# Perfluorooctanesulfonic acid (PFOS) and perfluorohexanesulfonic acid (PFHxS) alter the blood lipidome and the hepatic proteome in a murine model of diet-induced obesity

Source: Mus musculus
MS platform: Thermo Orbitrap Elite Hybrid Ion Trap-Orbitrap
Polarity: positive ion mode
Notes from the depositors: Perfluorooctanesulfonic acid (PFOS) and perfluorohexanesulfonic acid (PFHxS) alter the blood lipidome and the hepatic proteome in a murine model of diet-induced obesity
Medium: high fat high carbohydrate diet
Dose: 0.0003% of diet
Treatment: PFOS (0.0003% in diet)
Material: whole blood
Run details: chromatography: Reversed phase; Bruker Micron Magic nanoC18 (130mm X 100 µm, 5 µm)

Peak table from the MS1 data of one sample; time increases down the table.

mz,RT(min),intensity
1299.317,47.90,1.9e3
428.616,47.90,1.8e3
1156.277,47.90,1.8e3
423.324,47.90,1.8e3
982.275,47.90,1.8e3
443.140,47.90,1.7e3
419.316,47.90,1.7e3
852.228,47.90,1.6e3
683.007,47.90,1.6e3
602.178,47.90,1.6e3
782.567,47.90,1.6e3
385.117,47.90,1.5e3
1303.316,47.90,1.3e3
857.203,47.97,9.5e3
1148.323,47.97,6.6e3
727.142,47.97,5.4e3
543.135,47.97,3.3e3
429.740,47.97,2.5e3
705.131,47.97,2.2e3
1229.297,47.97,2.1e3
983.255,47.97,2.0e3
621.114,47.97,1.9e3
1023.215,47.97,1.9e3
1296.361,47.97,1.7e3
429.533,47.97,1.6e3
762.198,47.97,1.5e3
444.104,47.97,1.5e3
987.211,47.97,1.5e3
1338.342,47.97,1.4e3
633.149,47.97,1.4e3
429.727,47.97,1.4e3
1079.260,48.04,4.5e3
786.599,48.04,2.0e3
429.686,48.04,2.0e3
729.140,48.04,2.0e3
501.627,48.04,1.5e3
383.101,48.04,1.5e3
697.057,48.11,3.4e3
913.191,48.11,3.0e3
1021.237,48.11,3.0e3
915.193,48.11,3.0e3
1084.379,48.11,2.8e3
1302.317,48.11,2.5e3
354.338,48.11,2.4e3
799.157,48.11,2.3e3
428.516,48.11,2.2e3
428.389,48.11,2.1e3
428.541,48.11,1.9e3
784.583,48.11,1.8e3
988.212,48.11,1.8e3
430.440,48.11,1.5e3
354.543,48.11,1.4e3
439.203,48.67,1.2e4
354.805,48.67,6.1e3
429.439,48.67,5.9e3
355.331,48.67,5.3e3
767.582,48.67,5.1e3
429.554,48.67,4.8e3
428.652,48.67,3.2e3
762.180,48.67,2.7e3
367.336,48.74,8.0e3
536.966,48.74,3.9e3
782.222,48.74,3.7e3
429.701,48.74,3.3e3
428.486,48.74,3.0e3
355.340,48.81,4.0e3
405.961,48.81,3.4e3
428.494,48.81,3.1e3
897.224,48.87,9.8e3
1073.305,48.87,6.7e3
1220.343,48.87,6.5e3
609.397,48.87,5.8e3
761.200,48.87,5.1e3
843.151,48.87,4.5e3
671.170,48.87,4.5e3
670.155,48.87,4.5e3
1192.299,48.87,4.0e3
798.160,48.87,3.7e3
354.698,48.87,3.5e3
990.190,48.87,3.0e3
383.141,48.94,7.1e3
429.576,48.94,3.8e3
1009.238,49.00,5.1e3
736.541,49.00,4.9e3
951.194,49.00,4.7e3
714.108,49.00,3.8e3
853.248,49.00,3.8e3
980.276,49.00,3.5e3
354.191,49.08,1.2e4
354.677,49.08,6.3e3
547.401,49.08,5.5e3
787.181,49.08,5.3e3
654.190,49.08,4.7e3
354.749,49.08,4.6e3
354.601,49.08,4.3e3
608.206,49.08,4.2e3
428.568,49.08,4.1e3
569.384,49.08,3.8e3
916.194,49.08,3.7e3
428.663,49.08,3.6e3
354.614,49.08,3.2e3
936.218,49.14,9.1e3
414.064,49.14,9.0e3
837.235,49.14,6.9e3
636.162,49.14,6.4e3
879.196,49.14,6.3e3
583.120,49.14,6.0e3
355.511,49.14,5.9e3
355.540,49.14,5.9e3
429.677,49.14,5.8e3
945.197,49.14,5.1e3
601.177,49.14,5.0e3
1299.317,49.14,4.7e3
640.072,49.14,4.6e3
419.316,49.14,4.4e3
355.369,49.14,4.3e3
429.442,49.21,6.7e3
638.213,49.21,6.2e3
355.478,49.21,5.6e3
354.726,49.21,5.4e3
429.553,49.21,4.8e3
952.215,49.21,4.5e3
354.667,49.21,4.3e3
652.175,49.21,4.2e3
354.716,49.21,3.8e3
354.346,49.21,3.7e3
354.803,49.27,5.2e3
614.159,49.42,8.1e3
360.067,49.42,7.7e3
397.117,49.42,6.5e3
354.543,49.42,5.9e3
355.421,49.42,5.0e3
354.703,49.48,6.2e3
354.768,49.48,5.4e3
355.451,49.48,5.2e3
354.734,49.48,4.7e3
428.632,49.48,3.6e3
428.642,49.48,3.4e3
429.466,49.55,4.9e3
428.727,49.55,4.3e3
354.791,49.55,4.1e3
355.410,49.55,3.9e3
428.684,49.55,3.9e3
354.807,49.62,1.1e4
354.642,49.62,9.0e3
536.966,49.62,8.0e3
428.520,49.62,7.7e3
355.486,49.62,7.6e3
404.944,49.62,6.5e3
355.460,49.62,6.0e3
429.635,49.62,5.6e3
354.649,49.62,5.6e3
699.056,49.62,4.6e3
428.546,49.62,4.5e3
354.662,49.62,4.5e3
355.533,49.62,4.4e3
354.477,49.62,3.0e3
369.086,49.68,1.1e4
354.346,49.68,6.9e3
398.386,49.68,6.1e3
355.444,49.68,4.2e3
384.334,49.75,7.7e3
363.022,49.81,1.1e4
461.951,49.81,1.0e4
567.069,49.81,9.7e3
435.086,49.81,8.2e3
917.190,49.95,1.1e4
1082.380,49.95,1.0e4
945.198,49.95,1.0e4
384.042,49.95,7.9e3
608.989,50.01,1.2e4
803.158,50.01,1.2e4
949.196,50.01,1.2e4
647.165,50.01,1.1e4
549.058,50.01,1.1e4
404.979,50.01,9.7e3
600.113,50.01,8.8e3
462.949,50.01,8.1e3
1063.209,50.01,7.5e3
607.621,50.01,7.4e3
399.326,50.01,7.4e3
400.005,50.07,1.2e4
599.153,50.07,1.2e4
507.066,50.07,1.1e4
1133.269,50.07,1.1e4
542.120,50.07,1.0e4
434.047,50.07,9.5e3
383.044,50.07,9.4e3
825.212,50.07,9.3e3
670.154,50.07,9.2e3
1064.209,50.07,9.1e3
698.059,50.07,8.9e3
493.014,50.07,8.9e3
1059.251,50.07,8.9e3
566.053,50.07,8.4e3
1131.312,50.07,6.7e3
989.211,50.14,1.2e4
765.212,50.14,1.2e4
787.127,50.14,7.3e3
985.233,50.20,1.1e4
